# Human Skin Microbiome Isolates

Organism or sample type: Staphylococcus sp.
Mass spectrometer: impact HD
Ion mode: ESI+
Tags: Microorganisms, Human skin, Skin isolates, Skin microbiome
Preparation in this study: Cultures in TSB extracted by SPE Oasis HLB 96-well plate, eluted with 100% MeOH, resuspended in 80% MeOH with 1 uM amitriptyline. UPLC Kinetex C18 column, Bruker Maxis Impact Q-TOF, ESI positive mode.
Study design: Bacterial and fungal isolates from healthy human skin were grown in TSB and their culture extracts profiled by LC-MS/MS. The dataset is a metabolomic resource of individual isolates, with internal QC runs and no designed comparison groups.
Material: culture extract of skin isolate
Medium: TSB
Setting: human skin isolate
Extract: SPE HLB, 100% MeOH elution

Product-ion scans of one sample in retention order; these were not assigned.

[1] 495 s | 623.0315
LARGE (over 20%):
540.0037, 623.0320, 477.9857, 558.0151, 475.9897, 393.9615, 455.9815
SMALL (up to 20%):
413.9685, 415.9647, 331.9422, 351.9498, 457.9762, 541.0051, 289.9292, 287.9327, 290.9153, 269.9218, 349.9521, 353.9465, 274.9173, 478.9836, 333.9391, 125.9638, 395.9586, 373.9572

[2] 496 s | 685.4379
LARGE (over 20%):
685.4379

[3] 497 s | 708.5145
LARGE (over 20%):
551.3270, 495.2620, 607.3904, 663.4539, 608.3931, 552.3315, 496.2664, 664.4582
SMALL (up to 20%):
439.1974, 665.4583, 609.3975, 440.2036, 553.3335, 497.2726

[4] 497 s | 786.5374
LARGE (over 20%):
124.0586, 551.3253, 607.3889, 495.2601, 663.4529, 552.3300
SMALL (up to 20%):
608.3967, 105.0398, 122.0681, 496.2663, 664.4583, 125.0598, 439.1994, 609.3975

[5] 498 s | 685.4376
LARGE (over 20%):
685.4372

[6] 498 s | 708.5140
LARGE (over 20%):
607.3920, 495.2624, 551.3261, 663.4554, 608.3942, 552.3306, 496.2659, 664.4592, 439.2006
SMALL (up to 20%):
553.3301, 497.2678, 609.4011, 665.4547

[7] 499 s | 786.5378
LARGE (over 20%):
124.0588, 551.3266, 607.3924, 495.2628, 663.4528, 608.3944, 552.3287, 664.4600
SMALL (up to 20%):
122.0683, 105.0389, 496.2702, 125.0613, 609.3923, 439.1992, 553.3346

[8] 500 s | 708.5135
LARGE (over 20%):
495.2616, 551.3262, 607.3889, 663.4547, 552.3302, 608.3932, 496.2666, 664.4578, 439.1977
SMALL (up to 20%):
609.3975, 665.4575, 553.3356, 497.2711, 440.2029

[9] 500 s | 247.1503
LARGE (over 20%):
124.0586, 148.0619
SMALL (up to 20%):
165.0892, 125.0604, 107.0329

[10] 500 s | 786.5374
LARGE (over 20%):
124.0587, 607.3894, 551.3282, 495.2628, 663.4526, 608.3935
SMALL (up to 20%):
552.3293, 664.4562, 496.2634, 122.0676, 125.0605, 105.0390, 439.1993, 609.3920

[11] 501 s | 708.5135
LARGE (over 20%):
551.3272, 495.2626, 607.3904, 663.4540, 552.3301, 608.3940, 496.2648, 664.4560
SMALL (up to 20%):
439.1971, 553.3369, 609.3955, 497.2653, 665.4645

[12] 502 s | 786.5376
LARGE (over 20%):
124.0589, 551.3257, 607.3900, 495.2640, 663.4551, 608.3946
SMALL (up to 20%):
664.4574, 552.3310, 496.2639, 122.0683, 105.0396, 125.0612

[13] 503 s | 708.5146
LARGE (over 20%):
551.3264, 495.2627, 607.3904, 663.4546, 552.3286, 608.3933, 496.2647, 664.4565, 439.1971
SMALL (up to 20%):
609.3926, 440.2000, 665.4606, 553.3315, 497.2683

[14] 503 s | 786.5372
LARGE (over 20%):
124.0587, 551.3278, 607.3898, 495.2623, 663.4558
SMALL (up to 20%):
608.3946, 552.3306, 664.4581, 496.2659, 105.0391, 125.0609, 122.0684, 439.1998

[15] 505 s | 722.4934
LARGE (over 20%):
685.4371, 686.4414
SMALL (up to 20%):
551.3267, 495.2621, 607.3906, 663.4551, 608.3941, 552.3292, 496.2664

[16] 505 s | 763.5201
LARGE (over 20%):
101.0401, 551.3288, 607.3915, 495.2584
SMALL (up to 20%):
663.4579, 102.0965, 608.3937, 664.4600, 552.3260, 439.1913, 198.9572, 664.3145, 102.0399, 553.3333, 440.1958

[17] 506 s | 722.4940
LARGE (over 20%):
685.4372, 686.4398
SMALL (up to 20%):
495.2626, 551.3268, 607.3900, 663.4527, 552.3287, 496.2654, 608.3927

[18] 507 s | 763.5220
LARGE (over 20%):
101.0399, 607.3914, 102.0974, 495.2612
SMALL (up to 20%):
551.3265, 663.4518, 608.3892, 496.2606, 102.0416, 552.3223, 664.4520, 553.3406, 664.3036, 439.2032, 103.1006

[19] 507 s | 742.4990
LARGE (over 20%):
685.4375, 686.4448, 739.4507, 80.0149, 198.9548, 83.0266, 607.3917, 194.9821
SMALL (up to 20%):
663.4547, 551.3255, 495.2649, 740.4476, 552.3309, 687.4391, 216.9665, 740.0876, 608.3934, 703.4756, 551.5049

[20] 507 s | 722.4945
LARGE (over 20%):
685.4375, 686.4412
SMALL (up to 20%):
495.2613, 551.3257, 607.3907, 663.4541, 608.3948, 552.3306

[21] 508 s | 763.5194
LARGE (over 20%):
101.0403, 607.3854, 551.3225
SMALL (up to 20%):
495.2597, 663.4545, 102.0962, 552.3314, 664.4581, 102.0418, 496.2652, 608.3949

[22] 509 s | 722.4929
LARGE (over 20%):
685.4376, 686.4412
SMALL (up to 20%):
495.2624, 551.3268, 607.3929, 552.3298, 663.4523, 608.3948

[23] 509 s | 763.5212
LARGE (over 20%):
101.0402
SMALL (up to 20%):
607.3884, 495.2627, 551.3246, 663.4539, 102.0964, 552.3277, 496.2728, 664.4559

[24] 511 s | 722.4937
LARGE (over 20%):
685.4375, 686.4419
SMALL (up to 20%):
495.2630, 551.3263, 607.3904, 552.3301, 663.4543

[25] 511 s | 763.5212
LARGE (over 20%):
101.0399
SMALL (up to 20%):
495.2643, 551.3230, 607.3911, 102.0965, 663.4563, 552.3319, 496.2663, 608.3945, 664.4580, 102.0426

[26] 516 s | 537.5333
LARGE (over 20%):
282.2657, 283.2682
SMALL (up to 20%):
299.2924, 281.2808

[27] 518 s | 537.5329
LARGE (over 20%):
282.2654, 283.2689
SMALL (up to 20%):
281.2815, 299.2930

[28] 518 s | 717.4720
LARGE (over 20%):
194.9826
SMALL (up to 20%):
523.4750, 717.4691, 524.4759, 551.3296

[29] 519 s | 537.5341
LARGE (over 20%):
282.2657, 283.2686
SMALL (up to 20%):
299.2938, 281.2812, 300.2973

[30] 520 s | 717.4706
LARGE (over 20%):
194.9824
SMALL (up to 20%):
523.4672, 717.4728, 545.4550, 524.4721

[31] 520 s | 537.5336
LARGE (over 20%):
282.2656, 283.2684
SMALL (up to 20%):
281.2820, 299.2931, 300.2971

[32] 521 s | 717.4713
LARGE (over 20%):
194.9824, 523.4653
SMALL (up to 20%):
717.4695, 524.4738, 195.9862, 545.4523, 475.2407

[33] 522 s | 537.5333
LARGE (over 20%):
282.2654, 283.2680
SMALL (up to 20%):
281.2810, 299.2929

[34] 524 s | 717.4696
LARGE (over 20%):
194.9820
SMALL (up to 20%):
523.4703, 717.4656, 524.4757, 195.9861

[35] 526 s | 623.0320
LARGE (over 20%):
540.0031, 623.0325, 477.9862, 558.0141, 393.9633, 475.9914
SMALL (up to 20%):
455.9802, 413.9688, 415.9644, 541.0052, 331.9436, 351.9496, 457.9749, 290.9170, 125.9647, 289.9297, 287.9318, 559.0132, 395.9569, 478.9869, 349.9557, 391.9644, 333.9370, 414.9544, 247.9143, 269.9257, 353.9420

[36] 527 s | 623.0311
LARGE (over 20%):
540.0026, 623.0313, 558.0141, 477.9841, 455.9856, 475.9909
SMALL (up to 20%):
393.9637, 331.9441, 413.9734, 541.0090, 415.9667, 351.9506, 287.9329, 333.9385, 457.9760, 329.9479, 349.9547, 289.9311, 290.9186, 371.9617, 478.9806, 291.9255, 602.0226, 292.9056

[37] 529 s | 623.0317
LARGE (over 20%):
540.0046, 623.0319, 558.0154, 477.9864, 393.9615, 413.9674
SMALL (up to 20%):
455.9823, 475.9871, 415.9647, 331.9428, 351.9504, 541.0062, 289.9299, 287.9344, 457.9803, 353.9500, 559.0093, 204.9597, 125.9630, 333.9366, 290.9118, 373.9572, 269.9211, 395.9588, 456.9824, 291.9244

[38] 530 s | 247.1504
LARGE (over 20%):
124.0590, 148.0617
SMALL (up to 20%):
107.0300, 165.0907, 125.0623, 83.0271

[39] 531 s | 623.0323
LARGE (over 20%):
540.0020, 623.0312, 477.9828, 558.0150, 393.9629, 475.9868, 455.9808
SMALL (up to 20%):
413.9680, 415.9624, 541.0062, 351.9503, 331.9458, 287.9337, 457.9779, 353.9479, 269.9232, 395.9574, 309.9389, 290.9117, 333.9405, 289.9303, 245.9199, 414.9537, 352.9354, 267.9259, 478.9709, 125.9647

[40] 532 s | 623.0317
LARGE (over 20%):
540.0038, 623.0308, 477.9864, 558.0139, 393.9632, 475.9910, 455.9817
SMALL (up to 20%):
415.9651, 413.9671, 541.0045, 331.9410, 289.9301, 351.9523, 353.9474, 457.9745, 395.9604, 291.9229, 333.9374, 245.9244, 478.9869, 373.9555, 416.9559, 125.9651, 287.9357, 352.9355, 391.9702, 411.9751
